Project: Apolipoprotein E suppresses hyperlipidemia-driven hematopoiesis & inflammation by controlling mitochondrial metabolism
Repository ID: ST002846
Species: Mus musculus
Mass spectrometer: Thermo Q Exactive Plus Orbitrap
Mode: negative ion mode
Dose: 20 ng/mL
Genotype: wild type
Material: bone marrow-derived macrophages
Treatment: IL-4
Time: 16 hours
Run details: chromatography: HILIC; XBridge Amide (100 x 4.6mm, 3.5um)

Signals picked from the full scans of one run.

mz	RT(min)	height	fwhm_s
210.063	12.70	9.7e4	10
174.997	12.70	8.6e4	8
209.030	12.70	7.8e4	8
138.971	12.70	7.7e4	12
174.960	12.70	7.5e4	12
305.052	12.70	7.5e4	8
166.039	12.70	6.7e4	8
80.964	12.70	6.5e4	8
205.072	12.70	6.4e4	17
231.028	12.70	6.0e4	8
247.985	12.73	1.1e6	13
445.054	12.73	7.9e5	12
175.033	12.73	7.4e5	10
145.051	12.73	6.9e5	12
632.104	12.73	6.6e5	8
175.031	12.73	5.5e5	10
118.999	12.73	5.4e5	20
231.051	12.73	5.4e5	13
308.006	12.73	4.3e5	8
459.021	12.73	3.0e5	10
289.995	12.73	2.9e5	8
175.266	12.73	2.6e5	10
158.939	12.73	2.3e5	32
176.936	12.73	2.2e5	8
210.346	12.73	1.9e5	10
292.032	12.73	1.5e5	12
676.070	12.73	1.4e5	10
175.037	12.73	1.4e5	10
267.987	12.73	1.4e5	13
133.020	12.73	1.3e5	15
175.051	12.73	1.1e5	8
343.973	12.73	1.1e5	12
251.041	12.73	9.8e4	8
233.008	12.73	9.3e4	13
207.015	12.73	7.1e4	15
242.978	12.73	5.8e4	8
217.035	12.75	9.6e5	20
129.020	12.75	8.2e5	10
314.014	12.75	7.0e5	13
329.988	12.75	3.7e5	13
245.030	12.75	2.9e5	10
127.040	12.75	2.5e5	13
465.029	12.75	2.4e5	12
130.062	12.75	2.1e5	13
210.142	12.75	2.0e5	12
113.025	12.75	1.8e5	15
365.064	12.75	1.8e5	8
179.020	12.75	1.6e5	13
481.003	12.75	1.6e5	8
327.999	12.75	1.6e5	12
210.112	12.75	1.5e5	7
209.949	12.75	1.4e5	10
255.018	12.75	1.2e5	12
87.045	12.75	1.1e5	10
292.019	12.75	9.5e4	10
293.052	12.75	9.1e4	10
119.031	12.75	8.7e4	69
72.993	12.75	8.6e4	109
249.983	12.75	8.2e4	12
159.030	12.75	6.8e4	20
383.995	12.75	5.9e4	10
231.015	12.78	9.6e5	8
233.067	12.78	7.4e5	12
171.030	12.78	4.7e5	10
173.009	12.78	4.6e5	12
189.052	12.78	4.1e5	8
221.031	12.78	3.2e5	12
261.062	12.78	2.6e5	12
249.062	12.78	2.4e5	12
263.041	12.78	2.4e5	10
189.032	12.78	2.0e5	10
174.782	12.78	1.9e5	7
291.084	12.78	1.3e5	7
111.009	12.78	1.0e5	13
351.970	12.78	9.3e4	13
387.046	12.78	7.9e4	10
189.138	12.78	7.6e4	8
396.017	12.78	6.9e4	17
265.057	12.78	6.8e4	18
139.040	12.78	6.3e4	8
188.943	12.78	6.0e4	8
189.112	12.78	6.0e4	8
173.046	12.81	3.4e5	8
133.052	12.81	2.2e5	301
236.031	12.81	2.2e5	15
306.077	12.81	1.8e5	17
264.999	12.81	1.5e5	7
140.844	12.81	1.2e5	8
154.929	12.81	1.1e5	17
294.083	12.81	9.3e4	8
221.009	12.81	8.6e4	7
282.021	12.81	8.0e4	12
189.312	12.81	7.6e4	7
603.005	12.81	6.8e4	10
134.895	12.84	1.4e6	8
219.051	12.84	1.2e6	13
136.892	12.84	4.6e5	8
587.031	12.84	3.2e5	12
141.192	12.84	2.3e5	8
99.009	12.84	1.9e5	12
